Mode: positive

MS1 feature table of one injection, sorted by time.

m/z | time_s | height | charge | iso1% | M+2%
658.265 | 164 | 5.8e3 | - | - | -
425.143 | 164 | 5.0e3 | 2 | 54 | -
622.805 | 164 | 4.6e3 | 2 | 62 | -
492.650 | 165 | 1.8e4 | - | - | -
615.567 | 165 | 1.7e4 | 2 | 40 | -
615.306 | 165 | 1.3e4 | - | - | -
395.190 | 165 | 9.7e3 | 2 | 42 | -
493.058 | 165 | 6.6e3 | - | - | -
413.883 | 165 | 4.8e3 | - | - | -
447.575 | 165 | 4.5e3 | - | - | -
615.812 | 165 | 1.6e4 | - | - | -
492.450 | 165 | 1.3e4 | - | - | -
492.849 | 165 | 1.3e4 | - | - | -
493.052 | 165 | 5.5e3 | - | - | -
538.785 | 165 | 5.2e3 | - | - | -
432.278 | 165 | 3.4e4 | 1 | 21 | -
437.235 | 165 | 3.2e4 | 1 | 17 | -
358.208 | 165 | 2.6e4 | 2 | 41 | -
415.250 | 165 | 9.3e3 | - | - | -
365.862 | 165 | 8.4e3 | 3 | 62 | -
576.808 | 165 | 7.1e3 | 2 | 73 | -
715.407 | 165 | 5.0e3 | - | - | -
385.208 | 166 | 8.7e3 | - | - | -
548.289 | 166 | 7.1e3 | 2 | 48 | -
377.182 | 166 | 6.9e3 | - | - | -
418.555 | 166 | 1.1e4 | 3 | 52 | -
343.128 | 166 | 9.0e3 | - | - | -
263.138 | 166 | 7.1e3 | - | - | -
257.975 | 166 | 5.3e3 | - | - | -
630.383 | 166 | 5.2e3 | - | - | -
537.874 | 166 | 5.0e3 | - | - | -
627.323 | 166 | 5.0e3 | - | - | -
386.719 | 166 | 1.9e4 | - | - | -
507.935 | 166 | 8.7e3 | 3 | 76 | -
387.227 | 166 | 7.4e3 | - | - | -
580.085 | 166 | 7.3e3 | - | - | -
538.072 | 166 | 6.7e3 | - | - | -
773.112 | 166 | 4.9e3 | - | - | -
579.839 | 166 | 4.8e3 | 2 | 106 | -
538.273 | 166 | 4.7e3 | - | - | -
397.228 | 167 | 9.1e3 | - | - | -
218.974 | 167 | 4.6e3 | - | - | -
461.539 | 167 | 2.2e4 | 3 | 66 | -
691.800 | 167 | 8.9e3 | 2 | 62 | -
106.085 | 167 | 5.8e3 | - | - | -
273.951 | 167 | 5.6e3 | - | - | -
474.185 | 167 | 4.6e3 | - | - | -
583.283 | 167 | 1.4e4 | 3 | 75 | -
706.398 | 167 | 6.2e3 | - | - | -
375.222 | 167 | 4.5e3 | - | - | -
245.135 | 168 | 5.9e3 | - | - | -
481.494 | 168 | 5.5e3 | 2 | 65 | -
481.745 | 168 | 5.3e3 | - | - | -
516.262 | 168 | 7.7e3 | - | - | -
231.907 | 168 | 5.9e3 | - | - | -
592.280 | 168 | 5.5e3 | 2 | 68 | -
292.084 | 168 | 6.4e3 | - | - | -
330.041 | 168 | 4.8e3 | - | - | -
255.945 | 169 | 1.2e4 | - | - | -
350.698 | 169 | 6.9e3 | 2 | 33 | -
273.955 | 169 | 5.4e3 | - | - | -
578.639 | 169 | 1.8e4 | 3 | 53 | -
577.329 | 169 | 1.4e4 | 2 | 55 | -
433.981 | 169 | 8.4e3 | 2 | 50 | -
434.234 | 169 | 8.4e3 | - | - | -
429.731 | 169 | 5.2e3 | - | - | -
424.160 | 170 | 6.5e3 | 2 | 45 | -
476.305 | 170 | 2.8e4 | 1 | 21 | -
481.260 | 170 | 2.1e4 | - | - | -
804.853 | 170 | 5.8e3 | 2 | 110 | -
459.275 | 170 | 5.4e3 | - | - | -
307.482 | 171 | 1.6e4 | 2 | 26 | -
431.999 | 171 | 7.1e3 | - | - | -
436.252 | 172 | 2.9e4 | 2 | 41 | -
455.224 | 172 | 5.1e3 | - | - | -
730.077 | 172 | 1.5e4 | 3 | 123 | -
731.077 | 172 | 6.0e3 | - | - | -
557.549 | 172 | 5.9e3 | - | - | -
554.264 | 172 | 4.9e3 | 3 | 94 | -
502.324 | 172 | 4.9e3 | - | - | -
565.601 | 172 | 4.8e3 | 3 | 87 | -
469.750 | 172 | 3.0e4 | - | - | -
469.501 | 172 | 2.6e4 | 2 | 63 | -
402.687 | 172 | 1.4e4 | 2 | 44 | -
625.660 | 172 | 1.2e4 | 3 | 107 | -
470.255 | 172 | 6.5e3 | - | - | -
393.954 | 173 | 1.9e4 | - | - | -
785.391 | 173 | 1.1e4 | 2 | 82 | -
402.939 | 173 | 1.1e4 | - | - | -
474.908 | 173 | 1.1e4 | 3 | 103 | -
536.581 | 173 | 9.0e3 | 3 | 96 | -
360.188 | 173 | 8.6e3 | 3 | 66 | -
752.850 | 173 | 5.4e3 | - | - | -
539.775 | 173 | 5.3e3 | - | - | -
516.312 | 173 | 2.7e4 | 1 | 25 | -
273.955 | 173 | 5.5e3 | - | - | -
236.995 | 173 | 5.2e3 | - | - | -
387.212 | 173 | 4.9e3 | - | - | -
491.757 | 173 | 4.7e3 | 2 | 54 | -
876.442 | 173 | 7.8e3 | 2 | 86 | -
